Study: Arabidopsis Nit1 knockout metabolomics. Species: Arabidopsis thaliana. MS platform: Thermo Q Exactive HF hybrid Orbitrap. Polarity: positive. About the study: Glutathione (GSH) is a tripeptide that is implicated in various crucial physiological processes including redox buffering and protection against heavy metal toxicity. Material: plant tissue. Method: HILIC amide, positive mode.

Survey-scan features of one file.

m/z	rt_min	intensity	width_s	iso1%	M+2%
380.171	6.66	1.2e6	3	-	-
209.085	6.67	9.8e6	3	12	2
212.128	6.67	9.4e6	2	-	-
352.103	6.67	9.2e6	2	17	-
191.143	6.67	9.1e6	2	14	-
130.050	6.67	8.5e6	7	7	-
335.061	6.67	6.0e6	2	17	-
240.102	6.67	5.7e6	3	11	-
588.266	6.67	5.3e6	2	27	-
369.080	6.67	5.0e6	2	13	-
431.002	6.67	4.9e6	2	-	-
560.235	6.67	4.8e6	2	22	-
122.071	6.67	3.7e6	2	-	-
397.161	6.67	3.6e6	2	20	-
118.086	6.67	3.4e6	5	-	-
471.177	6.67	3.4e6	3	28	-
199.064	6.67	3.2e6	5	-	-
217.119	6.67	3.2e6	2	-	-
183.150	6.67	3.0e6	2	-	-
279.968	6.67	2.7e6	2	-	-
358.100	6.67	2.6e6	2	-	-
412.218	6.67	2.5e6	2	-	-
373.147	6.67	2.4e6	3	-	-
190.108	6.67	2.3e6	5	-	-
321.109	6.67	2.3e6	2	-	-
543.208	6.67	2.2e6	2	27	-
252.127	6.67	2.1e6	2	-	-
233.113	6.67	1.8e6	3	-	-
432.999	6.67	1.7e6	2	-	-
100.112	6.67	1.7e6	2	-	-
170.081	6.67	1.7e6	2	-	-
370.153	6.67	1.7e6	2	-	-
419.192	6.67	1.6e6	2	-	-
502.171	6.67	1.5e6	2	27	-
158.081	6.67	1.5e6	7	-	-
277.082	6.67	1.4e6	2	-	-
370.098	6.67	1.3e6	2	-	-
240.146	6.67	1.3e6	2	-	-
424.212	6.67	6.0e6	2	22	-
230.153	6.67	4.6e6	2	-	-
249.127	6.67	1.8e6	2	-	-
254.117	6.67	1.6e6	3	-	-
111.092	6.67	1.5e6	8	-	-
204.122	6.67	1.2e6	9	-	-
88.076	6.68	7.9e6	2	-	-
160.076	6.68	4.4e6	2	9	36
400.245	6.68	2.7e6	2	-	-
328.197	6.68	2.6e6	2	-	-
293.114	6.68	2.5e6	2	24	-
567.267	6.68	1.6e6	2	-	-
254.142	6.68	1.5e6	3	-	-
581.164	6.68	1.5e6	2	28	-
384.177	6.69	1.2e7	2	21	4
386.145	6.69	1.8e6	4	15	-
321.095	6.69	6.3e6	2	11	6
95.061	6.69	6.2e6	2	-	-
393.143	6.69	4.9e6	2	16	-
338.138	6.69	4.8e6	2	12	-
292.133	6.69	2.3e6	2	-	-
267.110	6.69	1.7e6	3	-	-
382.161	6.69	1.6e6	2	-	-
481.194	6.69	1.3e6	2	-	-
74.097	6.70	2.6e6	5	-	-
144.079	6.70	2.1e6	3	-	-
328.187	6.70	2.0e6	2	-	-
141.001	6.70	1.5e6	8	-	-
130.050	6.71	5.0e6	4	-	-
366.143	6.71	1.9e6	2	-	-
343.043	6.71	1.5e6	3	-	-
88.076	6.71	7.8e6	3	-	-
385.107	6.71	3.0e6	2	18	-
223.054	6.71	1.7e6	2	-	-
181.038	6.72	1.1e7	2	-	-
146.165	6.72	7.4e6	8	9	-
129.139	6.72	1.6e6	8	-	-
169.074	6.73	9.8e6	4	7	8
132.121	6.73	7.5e6	3	3	-
100.076	6.73	7.0e6	5	-	-
124.923	6.73	3.5e6	2	-	-
396.151	6.73	2.8e6	2	17	-
117.102	6.73	1.3e6	3	-	-
188.071	6.73	6.1e6	2	12	-
417.080	6.73	1.5e6	2	18	-
114.893	6.73	1.4e6	5	-	-
112.896	6.74	4.7e6	3	-	-
281.009	6.74	3.1e6	3	15	17
243.053	6.74	2.6e6	3	14	-
325.960	6.75	3.5e6	2	13	24
409.921	6.75	2.9e6	2	12	27
103.054	6.75	2.8e6	2	9	-
248.036	6.75	1.3e6	2	-	-
380.219	6.76	2.5e6	3	18	-
418.174	6.76	1.5e6	3	22	-
202.918	6.76	2.1e6	3	-	-
581.164	6.77	3.1e6	4	28	11
560.235	6.77	2.7e6	3	27	6
317.155	6.77	2.5e6	2	30	-
379.079	6.77	1.3e6	4	19	-
100.076	6.79	5.4e6	14	-	-
137.063	6.79	2.3e6	1	11	-
